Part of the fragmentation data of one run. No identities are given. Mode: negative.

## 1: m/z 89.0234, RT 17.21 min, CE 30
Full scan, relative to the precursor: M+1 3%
1. 59.013 = 37
2. 79.978 = 30
3. 87.008 = 39
4. 89.023 = 999

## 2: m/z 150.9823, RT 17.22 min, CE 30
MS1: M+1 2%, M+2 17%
1. 63.002 = 436
2. 94.992 = 52
3. 106.992 = 999
4. 150.982 = 61

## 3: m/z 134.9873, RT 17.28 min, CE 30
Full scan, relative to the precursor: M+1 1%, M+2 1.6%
1. 90.924 = 64
2. 90.997 = 999
3. 103.919 = 127
4. 104.910 = 65
5. 104.927 = 118
6. 105.935 = 73

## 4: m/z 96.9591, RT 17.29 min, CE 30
1. 78.958 = 89
2. 79.956 = 53
3. 96.959 = 999

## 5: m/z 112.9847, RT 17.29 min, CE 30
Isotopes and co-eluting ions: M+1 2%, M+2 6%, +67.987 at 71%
1. 68.995 = 999

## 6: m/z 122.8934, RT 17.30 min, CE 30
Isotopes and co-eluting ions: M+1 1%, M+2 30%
1. 75.906 = 67
2. 77.970 = 67
3. 78.997 = 747
4. 87.924 = 347
5. 94.992 = 371
6. 95.013 = 129
7. 105.935 = 159
8. 105.963 = 80
9. 122.893 = 999

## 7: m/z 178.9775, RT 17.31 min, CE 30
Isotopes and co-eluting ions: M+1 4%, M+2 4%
1. 90.997 = 627
2. 134.987 = 999
3. 178.978 = 98

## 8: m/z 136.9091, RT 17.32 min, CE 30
1. 87.924 = 67
2. 92.919 = 999
3. 93.033 = 175
4. 104.892 = 43
5. 108.021 = 57

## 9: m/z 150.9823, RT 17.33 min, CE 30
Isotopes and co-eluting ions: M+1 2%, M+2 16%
1. 63.002 = 470
2. 106.992 = 999
3. 136.016 = 49
4. 150.983 = 42

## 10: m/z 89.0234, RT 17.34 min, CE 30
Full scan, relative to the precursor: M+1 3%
1. 52.620 = 28
2. 60.479 = 35
3. 63.713 = 29
4. 69.020 = 32
5. 69.154 = 35
6. 70.594 = 33
7. 89.023 = 999

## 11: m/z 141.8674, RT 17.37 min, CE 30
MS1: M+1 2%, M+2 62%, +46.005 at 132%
1. 72.946 = 112
2. 80.030 = 117
3. 123.901 = 616
4. 141.867 = 999

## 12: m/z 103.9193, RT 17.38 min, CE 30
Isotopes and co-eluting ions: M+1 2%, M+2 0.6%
1. 60.051 = 14
2. 64.975 = 15
3. 87.924 = 64
4. 103.919 = 999

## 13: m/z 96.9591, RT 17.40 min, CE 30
1. 78.958 = 91
2. 79.956 = 48
3. 96.959 = 999

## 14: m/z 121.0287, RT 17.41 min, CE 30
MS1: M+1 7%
1. 50.323 = 44
2. 51.774 = 60
3. 53.218 = 51
4. 67.493 = 63
5. 79.658 = 50
6. 92.627 = 58
7. 93.034 = 136
8. 121.029 = 999

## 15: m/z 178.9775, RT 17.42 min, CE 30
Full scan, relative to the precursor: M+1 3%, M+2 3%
1. 90.997 = 672
2. 134.987 = 999
3. 178.978 = 105

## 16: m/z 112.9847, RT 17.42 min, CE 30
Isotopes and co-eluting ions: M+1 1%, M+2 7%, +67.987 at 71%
1. 68.995 = 999

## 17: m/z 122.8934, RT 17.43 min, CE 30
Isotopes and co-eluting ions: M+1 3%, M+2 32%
1. 78.997 = 670
2. 87.924 = 135
3. 94.992 = 255
4. 95.013 = 106
5. 105.935 = 95
6. 122.893 = 999

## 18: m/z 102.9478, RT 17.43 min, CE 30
1. 57.033 = 193
2. 59.013 = 189
3. 87.924 = 999

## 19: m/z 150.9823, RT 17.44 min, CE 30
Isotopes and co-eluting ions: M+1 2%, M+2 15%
1. 63.002 = 400
2. 106.992 = 999
3. 150.983 = 49

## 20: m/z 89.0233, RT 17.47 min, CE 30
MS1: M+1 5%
1. 52.773 = 30
2. 76.885 = 39
3. 87.265 = 37
4. 89.023 = 999

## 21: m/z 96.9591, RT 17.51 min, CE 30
1. 78.958 = 100
2. 79.956 = 55
3. 96.959 = 999

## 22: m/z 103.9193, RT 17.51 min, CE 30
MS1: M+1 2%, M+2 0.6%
1. 63.896 = 14
2. 87.924 = 34
3. 97.907 = 16
4. 103.919 = 999

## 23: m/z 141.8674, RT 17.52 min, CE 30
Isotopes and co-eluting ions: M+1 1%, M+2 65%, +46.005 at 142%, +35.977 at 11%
1. 54.876 = 115
2. 60.831 = 137
3. 64.072 = 122
4. 123.901 = 800
5. 141.867 = 999

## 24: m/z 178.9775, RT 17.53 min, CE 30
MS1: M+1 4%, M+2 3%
1. 90.997 = 742
2. 104.927 = 46
3. 134.987 = 999
4. 178.978 = 89

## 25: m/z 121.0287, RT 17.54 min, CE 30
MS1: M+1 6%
1. 52.101 = 42
2. 62.037 = 46
3. 67.812 = 41
4. 74.619 = 60
5. 93.033 = 97
6. 121.029 = 999

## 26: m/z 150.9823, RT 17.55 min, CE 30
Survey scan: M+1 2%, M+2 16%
1. 63.002 = 437
2. 106.992 = 999
3. 136.016 = 41
4. 150.982 = 51

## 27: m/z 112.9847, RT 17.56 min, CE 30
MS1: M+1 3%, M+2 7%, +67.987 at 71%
1. 68.995 = 999

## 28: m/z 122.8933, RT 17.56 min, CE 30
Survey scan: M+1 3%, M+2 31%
1. 78.997 = 682
2. 85.087 = 90
3. 87.924 = 213
4. 94.992 = 155
5. 95.013 = 125
6. 105.935 = 110
7. 110.083 = 90
8. 122.893 = 999

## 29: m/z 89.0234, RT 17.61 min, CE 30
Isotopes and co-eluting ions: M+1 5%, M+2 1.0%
1. 53.266 = 31
2. 59.013 = 31
3. 60.379 = 33
4. 71.013 = 34
5. 78.867 = 33
6. 89.023 = 999

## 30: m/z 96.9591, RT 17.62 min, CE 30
1. 78.958 = 90
2. 79.956 = 49
3. 96.959 = 999

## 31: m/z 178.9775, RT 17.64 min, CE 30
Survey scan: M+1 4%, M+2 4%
1. 90.997 = 734
2. 104.927 = 42
3. 134.987 = 999
4. 178.978 = 99

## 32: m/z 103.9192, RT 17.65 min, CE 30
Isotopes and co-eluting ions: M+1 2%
1. 58.034 = 16
2. 87.924 = 38
3. 103.919 = 999

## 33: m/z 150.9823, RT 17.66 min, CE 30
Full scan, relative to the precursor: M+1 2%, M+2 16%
1. 63.002 = 467
2. 94.992 = 42
3. 106.992 = 999
4. 136.016 = 41
5. 150.982 = 53

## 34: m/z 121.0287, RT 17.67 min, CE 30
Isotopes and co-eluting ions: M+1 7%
1. 52.967 = 52
2. 60.083 = 56
3. 93.033 = 149
4. 98.131 = 65
5. 107.970 = 55
6. 111.148 = 60
7. 121.029 = 999

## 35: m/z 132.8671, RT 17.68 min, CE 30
1. 66.086 = 36
2. 94.060 = 43
3. 94.882 = 34
4. 103.919 = 77
5. 132.867 = 999

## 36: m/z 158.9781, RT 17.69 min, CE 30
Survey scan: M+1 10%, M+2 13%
1. 61.987 = 51
2. 70.998 = 159
3. 86.993 = 291
4. 102.988 = 596
5. 103.989 = 54
6. 114.988 = 227
7. 130.983 = 999
8. 131.984 = 63
9. 141.868 = 123

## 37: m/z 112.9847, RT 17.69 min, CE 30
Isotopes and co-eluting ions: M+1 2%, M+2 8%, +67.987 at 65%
1. 68.995 = 999

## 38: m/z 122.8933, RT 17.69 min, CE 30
1. 78.997 = 768
2. 87.924 = 211
3. 93.972 = 84
4. 94.992 = 468
5. 95.013 = 165
6. 104.075 = 97
7. 118.901 = 88
8. 122.893 = 999

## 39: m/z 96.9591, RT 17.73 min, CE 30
1. 78.958 = 95
2. 79.956 = 58
3. 96.959 = 999

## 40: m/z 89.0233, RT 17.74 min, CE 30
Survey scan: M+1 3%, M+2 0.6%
1. 59.013 = 49
2. 67.002 = 31
3. 87.008 = 58
4. 89.023 = 999

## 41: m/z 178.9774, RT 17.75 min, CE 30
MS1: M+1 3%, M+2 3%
1. 90.997 = 727
2. 104.927 = 45
3. 134.987 = 999
4. 178.978 = 93

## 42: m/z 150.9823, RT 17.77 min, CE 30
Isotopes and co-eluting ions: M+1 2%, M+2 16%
1. 63.002 = 421
2. 94.992 = 48
3. 106.992 = 999
4. 136.016 = 49
5. 150.982 = 57

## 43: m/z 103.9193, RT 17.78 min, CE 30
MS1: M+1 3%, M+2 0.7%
1. 57.033 = 13
2. 87.924 = 65
3. 93.041 = 15
4. 103.919 = 999

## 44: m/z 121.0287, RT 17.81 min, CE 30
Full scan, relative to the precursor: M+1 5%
1. 56.641 = 41
2. 60.514 = 45
3. 74.719 = 53
4. 83.248 = 51
5. 92.627 = 63
6. 93.033 = 61
7. 93.648 = 63
8. 121.029 = 999

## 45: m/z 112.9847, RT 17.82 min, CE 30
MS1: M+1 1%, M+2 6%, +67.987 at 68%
1. 68.995 = 999

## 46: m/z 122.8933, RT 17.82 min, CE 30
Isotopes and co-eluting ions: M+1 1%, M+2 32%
1. 78.997 = 647
2. 87.924 = 395
3. 94.992 = 332
4. 95.013 = 129
5. 116.983 = 88
6. 122.893 = 999

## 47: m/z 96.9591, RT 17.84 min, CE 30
1. 78.958 = 100
2. 79.956 = 56
3. 96.959 = 999

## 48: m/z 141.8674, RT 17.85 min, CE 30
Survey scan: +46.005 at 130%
1. 79.984 = 97
2. 123.901 = 806
3. 136.039 = 117
4. 141.867 = 999

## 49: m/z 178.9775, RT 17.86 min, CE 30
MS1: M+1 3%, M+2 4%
1. 90.997 = 742
2. 104.927 = 47
3. 134.987 = 999
4. 178.978 = 105

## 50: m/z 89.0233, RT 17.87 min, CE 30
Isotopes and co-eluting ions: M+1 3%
1. 51.051 = 30
2. 89.023 = 999

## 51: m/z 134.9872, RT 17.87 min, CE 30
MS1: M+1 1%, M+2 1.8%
1. 87.924 = 71
2. 90.924 = 91
3. 90.997 = 999
4. 91.922 = 80
5. 100.923 = 58
6. 103.919 = 145
7. 104.927 = 91
8. 124.932 = 54

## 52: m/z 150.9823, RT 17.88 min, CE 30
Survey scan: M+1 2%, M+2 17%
1. 63.002 = 408
2. 94.992 = 47
3. 106.992 = 999
4. 136.016 = 40
5. 150.982 = 45

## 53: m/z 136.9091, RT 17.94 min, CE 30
1. 92.919 = 999
2. 93.033 = 230

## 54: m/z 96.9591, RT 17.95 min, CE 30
1. 78.958 = 108
2. 79.956 = 51
3. 96.959 = 999

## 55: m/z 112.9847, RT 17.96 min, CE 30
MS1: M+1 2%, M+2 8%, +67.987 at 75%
1. 68.995 = 999

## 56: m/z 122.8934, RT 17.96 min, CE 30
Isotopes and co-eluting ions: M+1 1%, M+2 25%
1. 70.943 = 71
2. 78.997 = 739
3. 87.924 = 331
4. 94.992 = 186
5. 105.935 = 146
6. 119.997 = 89
7. 122.893 = 999

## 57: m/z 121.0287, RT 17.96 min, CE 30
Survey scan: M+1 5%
1. 50.088 = 50
2. 53.182 = 47
3. 89.201 = 53
4. 93.034 = 123
5. 113.040 = 52
6. 121.029 = 999

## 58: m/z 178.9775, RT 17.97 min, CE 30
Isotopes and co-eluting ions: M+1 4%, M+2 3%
1. 90.997 = 710
2. 104.927 = 48
3. 134.987 = 999
4. 178.977 = 91

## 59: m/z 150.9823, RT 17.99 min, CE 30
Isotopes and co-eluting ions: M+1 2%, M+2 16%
1. 63.002 = 423
2. 94.992 = 52
3. 106.992 = 999
4. 150.983 = 52

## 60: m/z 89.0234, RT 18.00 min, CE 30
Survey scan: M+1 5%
1. 53.932 = 25
2. 59.013 = 35
3. 64.898 = 30
4. 73.104 = 27
5. 83.950 = 31
6. 89.023 = 999

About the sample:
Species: Homo sapiens
Mass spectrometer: Thermo Q Exactive Orbitrap
Treatment: normoxia (control)
Time: 24 h
Material: cultured cells
Method: negative mode, reversed phase
Strain: 5637 bladder cancer cell line
Sample: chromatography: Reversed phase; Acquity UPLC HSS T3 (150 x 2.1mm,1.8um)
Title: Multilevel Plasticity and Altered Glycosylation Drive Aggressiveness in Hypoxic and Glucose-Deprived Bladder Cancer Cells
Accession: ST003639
